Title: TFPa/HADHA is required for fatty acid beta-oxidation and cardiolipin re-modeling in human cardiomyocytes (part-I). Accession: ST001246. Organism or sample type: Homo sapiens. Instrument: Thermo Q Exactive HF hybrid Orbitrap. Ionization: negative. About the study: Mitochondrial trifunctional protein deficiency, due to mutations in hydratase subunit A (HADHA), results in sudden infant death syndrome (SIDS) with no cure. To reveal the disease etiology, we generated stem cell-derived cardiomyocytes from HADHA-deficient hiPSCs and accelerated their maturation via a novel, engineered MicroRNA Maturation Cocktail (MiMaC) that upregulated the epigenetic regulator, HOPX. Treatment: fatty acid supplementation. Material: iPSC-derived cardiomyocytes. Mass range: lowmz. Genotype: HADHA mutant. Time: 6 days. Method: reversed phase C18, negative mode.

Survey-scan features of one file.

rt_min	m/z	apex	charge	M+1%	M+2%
0.73	185.1540	8.9e5	-	-	-
0.73	143.9145	8.6e5	-	-	-
0.73	271.2278	7.6e5	-	-	-
0.73	340.2493	6.2e5	1	21	-
0.73	212.0155	5.6e5	-	-	-
0.73	356.2809	3.1e5	-	-	-
0.73	295.2278	2.3e5	-	-	-
0.73	297.2435	1.8e5	-	-	-
0.73	171.1382	1.6e5	-	-	-
0.73	283.2279	1.6e5	-	-	-
0.73	205.1231	1.5e5	-	-	-
0.74	139.0389	3.0e5	-	-	-
0.74	431.1929	1.7e5	1	17	-
0.74	223.1701	1.5e5	-	-	-
0.75	119.9458	4.7e5	-	-	-
0.76	130.0399	4.2e5	-	-	-
0.78	121.9428	1.9e5	-	-	-
0.79	121.0395	2.0e5	-	-	-
0.80	212.0558	2.7e5	-	-	-
0.81	212.0525	1.2e5	-	-	-
0.82	116.9713	2.8e5	-	-	-
0.84	116.9332	1.1e5	-	-	-
0.85	134.8935	8.6e5	-	-	-
0.85	325.1843	6.9e5	1	22	5
0.85	118.0399	4.7e5	-	-	-
0.85	194.9054	1.3e5	-	-	-
0.86	212.0590	3.6e5	-	-	-
0.87	134.8940	5.5e5	-	-	-
0.87	132.0192	5.1e5	-	-	-
0.87	208.3527	1.2e5	-	-	-
0.87	212.0152	4.4e5	-	-	-
0.88	143.9904	2.2e5	-	-	-
0.90	212.9261	1.5e5	-	-	-
0.90	211.2281	1.4e5	-	-	-
0.91	212.1277	4.6e5	-	-	-
0.92	273.0922	1.2e5	-	-	-
0.93	116.9332	1.6e5	-	-	-
0.93	199.1698	8.0e5	1	14	-
0.93	212.0521	1.2e5	-	-	-
0.95	545.1868	3.3e5	1	34	25
0.95	569.2313	3.2e5	1	39	8
0.95	572.2057	2.7e5	1	34	-
0.95	555.2156	2.3e5	1	30	-
0.96	134.8935	8.0e5	-	-	-
0.96	132.0192	4.9e5	-	-	-
0.96	253.2170	1.6e5	1	14	-
0.96	356.2807	3.7e5	1	26	-
0.96	353.2124	3.1e5	1	27	-
0.98	116.9332	1.1e5	-	-	-
0.99	466.3652	1.3e5	-	-	-
1.01	127.0002	6.9e5	-	-	-
1.01	233.1544	2.9e5	1	20	-
1.01	480.3808	1.4e5	-	-	-
1.01	297.2435	4.9e5	1	18	-
1.02	339.1999	8.9e5	1	23	4
1.02	500.2788	2.6e5	1	35	-
1.02	509.2886	2.1e5	1	32	-
1.02	354.2649	1.8e5	-	-	-
1.04	212.1305	6.6e5	-	-	-
1.04	118.0399	4.7e5	-	-	-
1.06	121.9428	1.7e5	-	-	-
1.07	225.1856	3.2e5	1	22	-
1.07	279.2328	2.2e5	1	12	-
1.07	358.2423	1.2e5	-	-	-
1.07	221.1543	1.4e5	-	-	-
1.09	120.0555	4.4e5	-	-	-
1.10	250.1449	2.4e5	-	-	-
1.11	181.0086	1.4e5	-	-	-
1.13	212.1334	5.8e5	-	-	-
1.13	132.0192	5.0e5	-	-	-
1.13	105.0446	1.3e5	-	-	-
1.15	115.9195	5.3e5	-	-	-
1.15	212.0201	5.7e5	-	-	-
1.15	213.1855	3.6e5	1	13	-
1.15	115.0290	1.2e5	-	-	-
1.16	212.0554	2.0e5	-	-	-
1.17	528.2734	1.1e6	1	28	8
1.18	134.8935	9.0e5	-	-	-
1.18	120.0555	4.6e5	-	-	-
1.18	136.8905	2.7e5	-	-	-
1.18	431.1928	2.0e5	-	-	-
1.18	143.9145	8.1e5	-	-	-
1.18	212.0169	7.0e5	-	-	-
1.18	118.0398	4.8e5	-	-	-
1.18	381.2316	1.2e5	-	-	-
1.18	393.2844	1.1e5	-	-	-
1.19	122.0348	2.9e5	-	-	-
1.19	486.2604	2.8e5	1	24	-
1.19	628.2850	2.8e5	1	26	-
1.19	162.8382	1.9e5	-	-	-
1.19	136.0505	1.5e5	-	-	-
1.19	614.2694	1.2e5	-	-	-
1.19	116.0694	1.2e5	-	-	-
1.19	137.0345	1.2e5	-	-	-
1.20	546.2817	6.5e5	1	27	-
1.20	522.2369	4.9e5	1	22	32
1.20	532.2659	2.3e5	1	29	-
1.20	604.2408	1.5e5	-	-	-
1.21	549.2560	2.8e5	1	13	-
1.21	951.5473	1.6e5	1	46	-
